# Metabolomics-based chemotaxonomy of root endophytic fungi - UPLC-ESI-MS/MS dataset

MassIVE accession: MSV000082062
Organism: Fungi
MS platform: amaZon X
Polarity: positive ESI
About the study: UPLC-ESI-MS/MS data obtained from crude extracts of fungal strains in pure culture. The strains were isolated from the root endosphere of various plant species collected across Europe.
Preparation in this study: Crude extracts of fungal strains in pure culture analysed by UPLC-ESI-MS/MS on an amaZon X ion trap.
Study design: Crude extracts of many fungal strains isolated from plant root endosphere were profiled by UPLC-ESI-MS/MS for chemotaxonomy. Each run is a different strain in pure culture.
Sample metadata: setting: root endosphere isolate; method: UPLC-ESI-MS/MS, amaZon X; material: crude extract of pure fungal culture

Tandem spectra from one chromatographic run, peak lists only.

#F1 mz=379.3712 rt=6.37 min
mz,intensity
189.164,35
311.177,74
329.191,413
330.173,148
343.182,114
344.207,34
347.178,999
348.148,191
361.135,149
362.144,35

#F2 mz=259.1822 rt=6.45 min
mz,intensity
159.147,250
168.834,286
175.085,259
187.030,325
191.034,999
198.116,283
212.991,252
231.142,372
240.966,725
251.022,869

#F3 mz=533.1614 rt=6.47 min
mz,intensity
285.035,543
453.044,514
471.107,461
472.063,146
487.040,145
489.079,430
497.021,999
498.023,279
515.019,952
516.010,311

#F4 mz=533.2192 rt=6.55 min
mz,intensity
285.020,371
453.064,408
454.043,201
471.071,469
472.070,167
489.070,401
497.019,904
498.029,309
515.034,999
516.002,281

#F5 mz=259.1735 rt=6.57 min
mz,intensity
123.897,341
171.178,615
173.116,343
186.922,818
203.116,297
212.116,999
214.055,857
229.068,753
230.962,826
239.029,471

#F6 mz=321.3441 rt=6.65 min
mz,intensity
161.100,117
163.108,112
181.107,136
249.122,148
267.112,530
268.100,92
285.127,633
286.126,142
303.111,999
304.117,161

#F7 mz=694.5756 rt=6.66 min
mz,intensity
356.026,142
374.061,128
375.029,115
514.058,999
515.084,290
536.132,252
554.077,187
555.047,159
676.143,711
677.130,335

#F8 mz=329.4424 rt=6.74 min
mz,intensity
119.105,107
145.127,106
147.101,125
187.165,195
189.148,187
251.167,119
275.134,119
293.130,578
311.159,999
312.177,161

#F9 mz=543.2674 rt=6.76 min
mz,intensity
324.986,132
348.987,110
350.022,134
497.036,135
501.011,557
502.045,176
506.977,130
525.000,999
526.007,378
526.951,102

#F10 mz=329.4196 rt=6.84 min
mz,intensity
147.104,116
187.120,149
189.141,120
247.096,127
255.101,106
273.159,226
283.176,115
293.161,480
311.181,999
312.127,200

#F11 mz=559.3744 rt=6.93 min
mz,intensity
497.077,49
509.040,43
515.037,112
517.052,93
525.042,41
531.018,999
531.995,288
533.016,60
541.022,96
543.023,220

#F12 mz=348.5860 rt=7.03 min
mz,intensity
185.097,149
203.089,195
221.114,504
251.112,177
265.154,89
311.181,97
313.218,142
329.174,999
330.207,223
331.181,261

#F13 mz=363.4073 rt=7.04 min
mz,intensity
201.082,135
203.105,141
221.083,116
223.143,170
235.122,147
309.137,389
310.154,102
327.163,713
345.166,999
346.140,154

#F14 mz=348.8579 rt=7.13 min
mz,intensity
203.087,113
221.105,473
251.127,214
289.156,111
295.151,122
311.162,145
313.214,163
329.178,999
330.180,180
331.189,246

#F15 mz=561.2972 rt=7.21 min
mz,intensity
340.997,443
497.013,442
498.041,155
501.022,263
515.028,961
516.032,273
525.017,885
526.019,277
543.012,999
544.017,273

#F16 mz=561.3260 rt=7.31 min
mz,intensity
341.006,545
497.026,340
498.038,160
501.039,355
515.045,958
516.060,334
524.997,708
525.999,285
542.982,999
544.023,313

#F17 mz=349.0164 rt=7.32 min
mz,intensity
185.092,151
203.100,262
221.069,737
251.157,279
289.186,151
295.153,148
313.185,282
329.191,589
331.202,999
332.205,174

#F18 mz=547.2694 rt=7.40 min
mz,intensity
275.034,316
467.024,234
468.993,280
483.021,218
485.044,346
501.010,109
510.995,376
511.995,171
528.985,999
529.997,263

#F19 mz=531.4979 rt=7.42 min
mz,intensity
259.010,227
273.013,70
485.140,118
487.080,999
488.076,349
489.076,99
495.024,54
513.057,320
514.062,110
515.042,58

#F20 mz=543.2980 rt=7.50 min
mz,intensity
175.037,168
202.996,288
244.988,999
245.984,130
297.057,213
299.002,865
299.976,105
515.033,381
515.989,147
524.991,379

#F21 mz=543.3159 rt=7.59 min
mz,intensity
175.031,147
203.021,251
245.001,999
246.025,148
296.967,178
298.979,841
299.998,116
515.038,394
516.064,147
524.976,322

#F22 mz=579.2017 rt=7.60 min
mz,intensity
219.071,416
259.025,517
311.016,261
354.971,272
497.025,999
498.041,398
499.059,476
514.999,321
543.001,800
561.027,681

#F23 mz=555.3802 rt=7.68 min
mz,intensity
437.033,194
441.063,68
451.055,138
469.052,183
483.048,116
511.074,100
511.982,63
512.990,114
527.025,999
528.018,362

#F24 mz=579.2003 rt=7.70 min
mz,intensity
496.999,328
499.024,703
515.022,352
525.047,310
533.042,959
534.018,296
543.023,872
543.961,236
560.994,999
562.030,280

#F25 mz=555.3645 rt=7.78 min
mz,intensity
437.046,179
451.043,124
469.034,161
483.072,112
511.025,129
512.081,61
513.016,75
527.046,999
528.025,369
529.049,84

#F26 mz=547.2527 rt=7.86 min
mz,intensity
415.078,139
443.069,146
445.065,146
461.026,999
462.005,245
463.110,56
483.009,149
484.046,54
501.002,251
502.039,117

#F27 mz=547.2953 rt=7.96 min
mz,intensity
275.034,481
324.997,282
461.037,680
462.064,225
483.025,795
483.987,327
501.019,999
510.995,376
528.941,585
529.976,235

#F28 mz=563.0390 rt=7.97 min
mz,intensity
481.051,45
499.039,103
500.030,36
527.015,82
544.033,34
545.011,999
546.007,285
547.066,46

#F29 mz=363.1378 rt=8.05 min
mz,intensity
201.081,108
221.101,94
223.158,134
235.160,121
309.154,250
317.167,74
327.160,292
328.173,72
345.154,999
346.153,186

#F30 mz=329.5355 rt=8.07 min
mz,intensity
145.121,215
147.081,158
187.143,453
251.130,146
265.167,133
273.135,162
293.146,521
294.163,183
311.175,999
312.149,165

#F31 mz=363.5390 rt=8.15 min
mz,intensity
197.004,138
203.118,117
215.021,116
223.093,158
309.130,238
327.137,419
329.222,121
345.134,999
346.180,201
347.183,136

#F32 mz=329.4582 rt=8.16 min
mz,intensity
147.119,158
187.137,214
189.147,130
251.119,143
255.070,122
269.136,145
273.108,254
293.157,530
311.143,999
312.150,209

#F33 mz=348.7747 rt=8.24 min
mz,intensity
185.055,160
203.084,216
221.075,681
251.145,274
295.177,245
311.218,113
313.202,423
329.174,999
330.180,171
331.182,503

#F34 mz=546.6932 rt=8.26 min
mz,intensity
461.014,61
470.041,59
483.008,81
499.041,202
500.033,82
501.049,126
511.016,54
526.995,999
527.994,340
528.995,139

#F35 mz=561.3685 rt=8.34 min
mz,intensity
481.044,398
497.048,451
498.085,183
499.086,401
500.058,164
515.008,157
524.980,375
526.061,119
543.016,999
544.020,369

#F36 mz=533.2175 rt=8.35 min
mz,intensity
453.071,86
454.090,35
469.062,94
471.093,38
489.062,59
497.035,117
498.072,39
515.067,999
515.996,349
517.000,54

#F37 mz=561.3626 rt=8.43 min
mz,intensity
273.019,134
481.058,322
497.058,459
498.039,136
499.042,451
500.059,134
515.020,210
525.023,306
543.038,999
544.014,324

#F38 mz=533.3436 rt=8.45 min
mz,intensity
453.086,94
469.036,106
470.030,44
471.094,71
489.047,42
497.020,128
497.989,51
515.017,999
515.990,339
517.025,92

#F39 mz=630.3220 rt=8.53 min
mz,intensity
578.984,179
580.013,49
580.981,39
594.006,551
595.031,251
595.940,80
611.171,45
612.003,999
613.052,531
613.945,139

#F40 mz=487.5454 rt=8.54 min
mz,intensity
423.096,143
429.061,887
437.071,121
441.105,162
451.087,349
452.113,349
468.240,274
469.083,999
470.153,234
471.153,184

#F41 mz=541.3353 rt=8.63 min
mz,intensity
485.039,284
486.019,103
498.055,91
499.021,999
499.994,254
501.005,64
513.021,842
513.996,218
515.027,67
525.979,109

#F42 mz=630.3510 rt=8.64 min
mz,intensity
425.043,165
427.069,105
552.930,105
577.181,126
594.907,158
595.133,119
611.113,145
612.050,376
613.134,999
614.166,181

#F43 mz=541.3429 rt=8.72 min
mz,intensity
485.045,221
486.028,73
498.020,66
499.016,999
500.006,305
501.010,56
513.002,846
513.994,251
515.023,60
525.958,113

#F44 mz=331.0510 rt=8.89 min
mz,intensity
187.085,87
189.173,135
191.138,85
221.065,115
253.142,104
277.173,127
295.172,604
311.197,170
313.163,999
314.207,99

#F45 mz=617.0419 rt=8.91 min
mz,intensity
541.105,120
579.157,282
580.181,156
581.153,181
582.168,134
597.174,933
597.972,737
599.104,999
600.132,233
600.995,137

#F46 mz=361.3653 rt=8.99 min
mz,intensity
189.197,130
283.170,278
293.179,346
311.170,999
312.158,240
325.214,612
326.216,163
329.170,340
343.197,755
344.196,161

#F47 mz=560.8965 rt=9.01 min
mz,intensity
481.045,277
496.998,374
499.034,411
514.978,245
525.048,276
530.989,174
541.075,345
542.106,220
543.010,999
544.025,321

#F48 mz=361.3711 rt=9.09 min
mz,intensity
187.177,101
201.157,106
283.164,246
293.191,386
301.214,141
303.146,124
311.160,999
325.197,623
329.214,341
343.189,851

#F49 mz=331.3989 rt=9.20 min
mz,intensity
187.150,54
189.176,121
191.151,68
223.099,42
253.093,52
277.182,78
295.193,642
296.187,124
313.181,999
314.180,199

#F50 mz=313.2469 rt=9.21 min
mz,intensity
161.093,104
187.164,82
189.160,159
253.107,134
267.176,150
271.182,74
277.200,197
294.296,532
295.177,999
296.105,140

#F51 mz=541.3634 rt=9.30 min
mz,intensity
485.046,283
486.042,76
498.061,90
499.007,999
499.991,298
501.018,51
512.997,948
514.025,268
515.006,59
526.003,124

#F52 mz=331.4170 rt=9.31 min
mz,intensity
149.149,55
189.178,129
191.184,88
221.128,69
267.146,47
277.117,53
295.195,697
296.208,136
313.171,999
314.177,215

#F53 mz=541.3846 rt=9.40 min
mz,intensity
485.042,229
486.023,88
498.067,92
499.001,999
500.022,316
513.006,864
513.996,284
522.975,223
525.014,148
525.942,103

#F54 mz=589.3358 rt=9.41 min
mz,intensity
543.034,30
557.033,175
558.039,38
561.110,33
571.054,999
572.017,316
573.046,50

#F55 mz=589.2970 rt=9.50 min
mz,intensity
543.090,52
557.030,152
558.037,41
561.057,36
570.086,39
571.047,999
572.063,293
573.019,96

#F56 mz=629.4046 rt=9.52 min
mz,intensity
553.084,112
571.160,133
577.102,107
583.083,112
593.090,358
594.107,115
595.102,235
611.098,999
612.115,337
613.159,330

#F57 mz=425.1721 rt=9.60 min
mz,intensity
211.064,306
225.131,116
251.122,193
265.146,130
293.162,526
319.175,305
389.267,999
390.227,168
405.243,169
407.268,375

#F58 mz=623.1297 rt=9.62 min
mz,intensity
349.204,597
369.090,669
423.148,999
477.238,605
495.258,681
551.138,661
569.187,914
586.152,449
604.154,738
605.165,494

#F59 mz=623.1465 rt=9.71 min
mz,intensity
275.000,999
276.034,238
349.193,205
423.188,206
456.454,257
551.165,257
569.220,215
603.169,627
604.117,473
605.118,270

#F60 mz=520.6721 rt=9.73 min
mz,intensity
184.059,339
410.063,309
458.159,31
502.326,999
503.302,337
504.341,41

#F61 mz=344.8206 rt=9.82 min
mz,intensity
155.083,525
187.141,386
203.166,999
225.125,379
241.170,421
243.142,338
267.195,590
285.204,430
295.149,253
327.183,330

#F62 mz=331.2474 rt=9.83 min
mz,intensity
147.089,86
189.125,102
201.175,97
203.093,202
221.055,77
253.099,81
295.197,221
311.197,137
313.158,999
314.118,99

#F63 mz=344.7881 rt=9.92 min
mz,intensity
120.138,999
121.101,73
187.132,69
203.129,67
244.992,118
267.094,54
295.157,61
300.328,615
301.319,191
327.269,80

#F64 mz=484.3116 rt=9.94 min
mz,intensity
154.046,413
180.070,120
198.085,936
199.070,130
210.086,783
285.992,136
287.007,999
287.997,143
442.051,101
466.087,191

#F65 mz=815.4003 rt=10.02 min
mz,intensity
506.092,215
507.110,147
524.130,398
525.148,146
779.141,145
780.149,99
796.159,119
797.164,999
798.093,578
799.083,103

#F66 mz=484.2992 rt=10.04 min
mz,intensity
154.021,447
198.072,999
210.123,571
285.985,158
287.006,731
421.196,195
465.027,177
465.343,164
466.132,204
467.097,186

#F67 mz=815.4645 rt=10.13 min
mz,intensity
523.033,912
524.004,999
525.027,256
529.015,140
541.000,401
542.039,344
556.971,151
796.091,126
797.061,994
798.013,481

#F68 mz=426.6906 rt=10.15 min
mz,intensity
209.143,310
225.093,532
245.142,338
267.143,483
285.133,434
315.082,481
339.218,310
355.100,347
407.233,826
409.291,999

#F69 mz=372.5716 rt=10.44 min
mz,intensity
116.148,606
265.253,38
282.299,481
283.254,85
300.205,999
301.283,179
302.293,42
336.331,92
354.300,253
355.296,180

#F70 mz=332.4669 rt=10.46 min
mz,intensity
189.185,86
201.079,78
203.176,72
239.120,84
240.283,999
241.229,165
295.192,358
296.202,83
313.167,828
314.198,102

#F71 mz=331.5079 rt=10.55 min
mz,intensity
189.155,137
191.195,132
221.111,61
223.094,58
253.148,73
277.171,80
295.157,599
296.162,135
313.178,999
314.165,206

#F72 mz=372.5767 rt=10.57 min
mz,intensity
116.102,781
270.219,212
282.254,576
283.330,226
300.242,999
301.312,300
335.244,154
353.225,168
354.376,391
355.297,289

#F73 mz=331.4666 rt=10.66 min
mz,intensity
187.195,51
189.147,125
191.183,82
221.133,63
253.164,61
277.198,59
295.180,553
296.183,50
313.175,999
314.167,139

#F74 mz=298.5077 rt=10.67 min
mz,intensity
163.181,79
165.084,95
195.027,57
239.209,96
261.052,113
278.334,55
279.182,999
279.998,125
280.193,175
280.914,173

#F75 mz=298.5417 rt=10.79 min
mz,intensity
151.022,298
195.084,280
247.115,260
248.241,362
254.991,360
257.116,497
273.729,322
279.022,433
279.230,999
295.772,496

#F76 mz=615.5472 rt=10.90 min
mz,intensity
201.112,304
393.092,261
421.039,293
435.034,156
453.051,999
479.070,534
533.105,155
597.125,730
598.176,297
599.165,173

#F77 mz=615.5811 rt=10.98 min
mz,intensity
201.148,144
397.068,149
421.040,174
453.111,678
479.064,499
579.142,314
581.153,210
597.136,999
598.188,299
599.172,909

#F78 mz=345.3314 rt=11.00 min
mz,intensity
187.085,128
189.169,149
191.152,145
237.162,122
277.162,130
295.188,689
313.211,472
325.207,999
326.168,232
327.197,738

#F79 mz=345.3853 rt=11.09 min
mz,intensity
189.149,179
191.153,169
235.140,154
277.189,163
295.178,880
296.187,202
313.186,525
314.161,135
327.219,999
328.234,186

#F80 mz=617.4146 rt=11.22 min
mz,intensity
203.160,240
379.018,220
397.045,267
415.082,254
563.147,342
564.171,164
581.192,826
582.176,334
599.173,999
600.159,323

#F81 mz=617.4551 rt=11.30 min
mz,intensity
203.140,220
380.999,191
397.034,303
415.078,180
563.151,194
581.198,583
582.201,265
598.111,168
599.168,999
600.145,349

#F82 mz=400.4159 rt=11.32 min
mz,intensity
196.077,193
300.024,175
311.312,942
312.296,182
341.330,281
356.179,684
369.146,763
381.225,210
382.231,999
383.247,294

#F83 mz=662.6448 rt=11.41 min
mz,intensity
218.106,147
336.150,866
337.144,176
354.154,106
449.242,345
450.250,72
477.236,39
549.267,999
550.225,263
551.239,43

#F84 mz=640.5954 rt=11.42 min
mz,intensity
186.122,46
196.160,999
197.161,99
214.139,515
427.268,283
428.270,51
527.282,401
528.257,163
612.309,190
613.332,47

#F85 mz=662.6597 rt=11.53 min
mz,intensity
218.066,179
236.076,62
336.155,936
337.127,167
338.132,79
354.181,88
449.188,400
450.173,77
549.246,999
550.192,205

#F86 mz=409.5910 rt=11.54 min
mz,intensity
185.122,110
213.094,407
223.169,117
251.126,142
267.146,999
268.153,216
295.121,124
309.173,525
321.167,314
391.258,228

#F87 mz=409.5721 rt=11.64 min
mz,intensity
213.112,315
267.163,999
268.172,214
283.145,283
309.202,501
321.173,352
334.110,398
335.139,270
378.130,199
391.230,354

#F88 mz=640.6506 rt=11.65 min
mz,intensity
186.137,79
196.102,999
214.109,490
427.281,296
428.270,90
527.209,393
528.292,155
612.328,200
613.300,80
621.199,102

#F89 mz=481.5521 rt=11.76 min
mz,intensity
283.121,59
355.200,999
356.201,233
371.203,37
372.191,90
383.273,64
437.248,46
463.291,296
464.302,106
465.183,129

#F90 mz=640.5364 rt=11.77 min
mz,intensity
196.118,999
214.114,472
345.081,191
427.239,283
527.198,543
612.316,154
621.093,154
622.358,259
623.266,219
624.261,253

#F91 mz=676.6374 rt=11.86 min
mz,intensity
218.142,119
336.151,787
337.169,194
350.180,411
449.223,183
463.258,336
549.233,464
550.278,126
563.254,999
564.275,236

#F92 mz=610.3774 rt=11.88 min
mz,intensity
332.111,630
333.076,379
343.178,223
543.076,283
565.351,224
588.092,280
589.011,266
589.624,285
591.289,695
593.324,999

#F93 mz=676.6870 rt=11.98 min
mz,intensity
218.077,115
336.158,897
337.125,159
350.145,448
449.200,115
463.262,225
549.252,503
550.261,135
563.269,999
564.252,251

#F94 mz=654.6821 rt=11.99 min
mz,intensity
196.141,679
210.117,999
214.118,318
228.165,220
427.218,159
441.223,198
527.252,201
541.274,402
542.342,114
626.293,259

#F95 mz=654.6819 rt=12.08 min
mz,intensity
196.110,659
210.128,999
214.128,388
228.183,275
427.217,154
441.239,279
527.261,245
541.294,321
542.299,92
626.300,240

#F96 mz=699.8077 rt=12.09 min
mz,intensity
196.146,49
210.146,117
214.105,40
391.375,37
527.267,38
654.323,999
655.306,266
656.287,71
680.389,48
681.306,51

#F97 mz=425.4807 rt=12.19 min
mz,intensity
175.152,41
189.078,68
231.117,151
327.268,43
379.270,51
389.237,73
397.289,115
407.250,999
408.231,249
409.248,41

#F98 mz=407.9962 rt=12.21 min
mz,intensity
211.139,854
269.184,999
321.216,228
349.196,192
351.197,300
361.229,201
379.243,289
389.239,605
390.252,235
391.269,405

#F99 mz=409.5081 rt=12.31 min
mz,intensity
123.097,87
211.118,584
212.133,145
241.039,67
251.164,127
269.129,999
270.133,255
285.112,120
391.199,186
392.281,74

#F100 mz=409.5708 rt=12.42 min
mz,intensity
211.158,573
212.162,92
225.166,123
251.109,139
267.157,136
269.140,999
270.142,195
283.149,237
285.190,89
391.237,198
